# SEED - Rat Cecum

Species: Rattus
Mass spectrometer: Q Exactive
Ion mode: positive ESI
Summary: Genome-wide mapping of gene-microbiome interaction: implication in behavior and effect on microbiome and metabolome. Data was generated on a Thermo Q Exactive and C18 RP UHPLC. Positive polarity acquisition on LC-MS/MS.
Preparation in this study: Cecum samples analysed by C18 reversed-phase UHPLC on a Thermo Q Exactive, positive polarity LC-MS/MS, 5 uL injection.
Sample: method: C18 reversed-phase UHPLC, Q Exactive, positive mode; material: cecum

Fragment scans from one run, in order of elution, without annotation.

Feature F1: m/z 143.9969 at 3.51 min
m/z 56.9652 / 3%; 60.9582 / 7%; 60.9868 / 4%; 62.9294 / 16%; 78.9972 / 9%; 79.0179 / 10%; 84.9598 / 93%; 88.0231 / 4%; 97.0076 / 21%; 98.0601 / 2%; 102.0132 / 8%; 102.9703 / 15%; 103.0542 / 3%; 103.9556 / 9%; 117.0699 / 4%; 120.0235 / 71%; 120.9804 / 2%; 121.9660 / 91%; 122.0192 / 100%; 128.0625 / 2%.

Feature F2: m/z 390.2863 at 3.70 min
m/z 86.0601 / 23%; 88.0757 / 6%; 104.0707 / 100%; 390.2846 / 17%.

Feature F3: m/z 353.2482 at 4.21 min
m/z 81.0701 / 10%; 93.0698 / 4%; 95.0857 / 9%; 107.0854 / 8%; 109.1011 / 4%; 131.0855 / 7%; 133.1014 / 7%; 145.1013 / 8%; 147.1171 / 7%; 157.1014 / 18%; 159.1170 / 13%; 161.1324 / 4%; 171.1166 / 4%; 173.1329 / 3%; 183.1166 / 8%; 185.1323 / 8%; 197.1326 / 9%; 199.1488 / 4%; 211.1479 / 12%; 213.1637 / 8%; 225.1653 / 7%; 239.1795 / 4%; 252.1871 / 7%; 253.1963 / 8%; 293.2254 / 7%; 317.2262 / 7%; 335.2373 / 14%; 353.2501 / 100%.

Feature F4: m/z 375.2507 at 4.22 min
m/z 95.0852 / 5%; 119.0860 / 5%; 375.2527 / 100%.

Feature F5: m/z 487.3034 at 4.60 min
m/z 81.0700 / 7%; 86.0971 / 6%; 109.1012 / 6%; 111.0528 / 5%; 145.1009 / 6%; 149.0960 / 12%; 159.1170 / 9%; 161.1320 / 7%; 187.1482 / 10%; 249.9808 / 6%; 291.9683 / 6%; 447.2433 / 10%; 465.2523 / 13%; 469.2992 / 7%; 487.2993 / 100%.

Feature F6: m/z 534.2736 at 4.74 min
m/z 91.9124 / 10%; 100.9306 / 7%; 447.2437 / 15%; 465.2513 / 100%; 465.3071 / 9%; 529.0287 / 7%.

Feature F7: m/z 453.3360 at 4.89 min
m/z 81.0703 / 28%; 95.0856 / 71%; 107.0855 / 48%; 109.1011 / 47%; 119.0851 / 76%; 121.1013 / 46%; 131.0860 / 28%; 133.1015 / 50%; 135.1170 / 42%; 145.1013 / 82%; 147.1172 / 48%; 149.1330 / 26%; 157.1010 / 22%; 159.1169 / 75%; 161.1322 / 54%; 171.1175 / 27%; 173.1326 / 48%; 175.1487 / 30%; 187.1478 / 60%; 189.1636 / 100%; 191.1792 / 99%; 199.1476 / 54%; 201.1635 / 81%; 203.1807 / 54%; 245.1548 / 34%; 411.2507 / 57%; 412.2557 / 44%; 453.3425 / 84%.

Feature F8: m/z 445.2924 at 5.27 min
m/z 63.9611 / 4%; 79.0284 / 4%; 95.0854 / 5%; 109.1015 / 8%; 137.8847 / 5%; 189.0489 / 5%; 256.7208 / 6%; 270.0452 / 5%; 445.2940 / 100%.

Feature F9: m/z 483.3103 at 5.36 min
m/z 81.0702 / 22%; 95.0856 / 41%; 107.0857 / 11%; 109.1012 / 10%; 119.0856 / 30%; 121.1010 / 12%; 133.1007 / 13%; 135.1167 / 13%; 145.1011 / 34%; 147.1168 / 20%; 157.1013 / 23%; 159.1169 / 100%; 161.1325 / 39%; 171.1167 / 10%; 173.1325 / 33%; 175.1485 / 46%; 183.1173 / 11%; 185.1324 / 44%; 187.1475 / 40%; 189.1272 / 13%; 199.1483 / 32%; 203.1432 / 27%; 217.1574 / 12%; 231.1386 / 34%; 233.1540 / 36%; 245.1548 / 10%; 465.2976 / 19%; 483.3033 / 53%.

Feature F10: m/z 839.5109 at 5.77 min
m/z 167.9395 / 2%; 167.9536 / 3%; 409.1839 / 10%; 411.1982 / 100%; 412.2015 / 15%; 425.1806 / 3%; 427.1937 / 14%; 429.2092 / 89%; 430.2129 / 5%; 447.2168 / 4%; 534.1915 / 2%.

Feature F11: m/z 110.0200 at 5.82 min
m/z 67.0545 / 13%; 69.0450 / 3%; 72.9374 / 3%; 77.9989 / 11%; 81.0700 / 4%; 86.0065 / 3%; 87.0041 / 100%; 90.9477 / 3%; 96.0093 / 12%.

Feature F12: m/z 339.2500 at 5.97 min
m/z 51.9621 / 1%; 86.0259 / 1%; 109.1008 / 2%; 159.1158 / 2%; 192.0503 / 1%; 321.2585 / 19%; 324.2424 / 2%; 339.2488 / 100%.

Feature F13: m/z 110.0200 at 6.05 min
m/z 67.0546 / 10%; 69.0451 / 4%; 72.9375 / 4%; 77.9989 / 14%; 81.0701 / 3%; 86.0064 / 2%; 87.0041 / 100%; 96.0093 / 10%.

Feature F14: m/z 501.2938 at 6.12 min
m/z 92.8938 / 6%; 120.9060 / 6%; 243.2441 / 7%; 319.0640 / 7%; 371.8235 / 8%; 401.1723 / 7%; 501.2973 / 100%.

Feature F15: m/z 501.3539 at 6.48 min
m/z 77.9757 / 6%; 91.9114 / 13%; 287.2165 / 8%; 408.1953 / 8%; 501.3581 / 100%.

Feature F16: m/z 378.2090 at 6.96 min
m/z 58.9047 / 2%; 93.9343 / 2%; 233.1056 / 2%; 333.1512 / 10%; 335.1654 / 30%; 336.1685 / 3%; 337.1824 / 100%; 338.1845 / 9%; 355.1934 / 36%; 378.2066 / 3%.

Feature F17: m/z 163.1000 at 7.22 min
m/z 72.9374 / 17%; 90.9479 / 3%; 93.0695 / 3%; 100.0243 / 14%; 107.0855 / 4%; 113.9636 / 71%; 118.0348 / 4%; 131.9742 / 25%; 140.9731 / 3%; 163.0976 / 100%.

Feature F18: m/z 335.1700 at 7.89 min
m/z 72.9372 / 7%; 90.9475 / 8%; 98.1239 / 6%; 331.1344 / 10%; 333.1506 / 46%; 335.1664 / 100%.

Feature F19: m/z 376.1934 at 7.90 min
m/z 72.9374 / 2%; 255.0667 / 4%; 331.1358 / 6%; 333.1503 / 19%; 335.1664 / 100%; 336.1700 / 15%; 351.1600 / 3%; 376.1949 / 2%.

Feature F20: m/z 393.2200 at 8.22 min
m/z 58.9151 / 2%; 72.9376 / 3%; 95.0338 / 3%; 307.1340 / 20%; 309.1493 / 26%; 311.1668 / 24%; 325.7835 / 3%; 327.1621 / 10%; 329.1770 / 100%; 330.1828 / 8%; 347.1895 / 37%.

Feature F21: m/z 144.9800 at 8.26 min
m/z 62.9295 / 19%; 103.9556 / 14%; 121.9662 / 100%; 144.9819 / 5%.

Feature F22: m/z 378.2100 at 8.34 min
m/z 64.9779 / 3%; 72.9375 / 5%; 239.0399 / 3%; 333.1513 / 5%; 335.1669 / 46%; 336.1745 / 5%; 337.1820 / 100%; 338.1853 / 17%; 353.1772 / 4%; 355.1935 / 60%; 356.1959 / 5%.

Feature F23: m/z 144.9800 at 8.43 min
m/z 62.9295 / 20%; 103.9556 / 13%; 121.9662 / 100%; 144.9821 / 5%.

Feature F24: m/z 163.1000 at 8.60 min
m/z 72.9374 / 20%; 90.9476 / 11%; 105.0334 / 3%; 112.9667 / 3%; 113.9637 / 86%; 122.0714 / 10%; 123.0791 / 3%; 131.9742 / 24%; 133.8981 / 2%; 136.0864 / 3%; 140.9723 / 3%; 146.0705 / 2%; 163.0977 / 100%.

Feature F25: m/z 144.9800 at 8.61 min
m/z 62.9295 / 20%; 103.9555 / 13%; 120.9651 / 2%; 121.9661 / 100%; 144.9818 / 4%.

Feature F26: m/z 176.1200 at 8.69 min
m/z 134.0717 / 9%; 135.0444 / 7%; 135.0918 / 10%; 135.9263 / 6%; 136.0873 / 6%; 136.0993 / 8%; 148.0880 / 7%; 151.1880 / 5%; 153.9374 / 11%; 157.9365 / 5%; 172.0275 / 5%; 176.1179 / 100%.

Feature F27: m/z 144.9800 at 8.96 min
m/z 62.9295 / 18%; 103.9556 / 13%; 120.9652 / 2%; 121.9661 / 100%; 144.9821 / 5%.

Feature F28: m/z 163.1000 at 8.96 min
m/z 71.9298 / 2%; 72.9373 / 16%; 90.9477 / 6%; 105.0337 / 2%; 107.9505 / 1%; 112.9671 / 2%; 113.9637 / 61%; 121.0765 / 2%; 122.0710 / 8%; 123.0669 / 2%; 123.0790 / 5%; 123.0918 / 2%; 131.9742 / 27%; 136.0873 / 2%; 140.0818 / 2%; 163.0977 / 100%.

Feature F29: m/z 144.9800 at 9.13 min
m/z 62.9295 / 18%; 103.9555 / 13%; 120.9650 / 2%; 121.9662 / 100%; 144.9820 / 4%.

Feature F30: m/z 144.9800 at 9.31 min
m/z 62.9295 / 20%; 103.9556 / 13%; 121.9662 / 100%; 144.9821 / 4%.
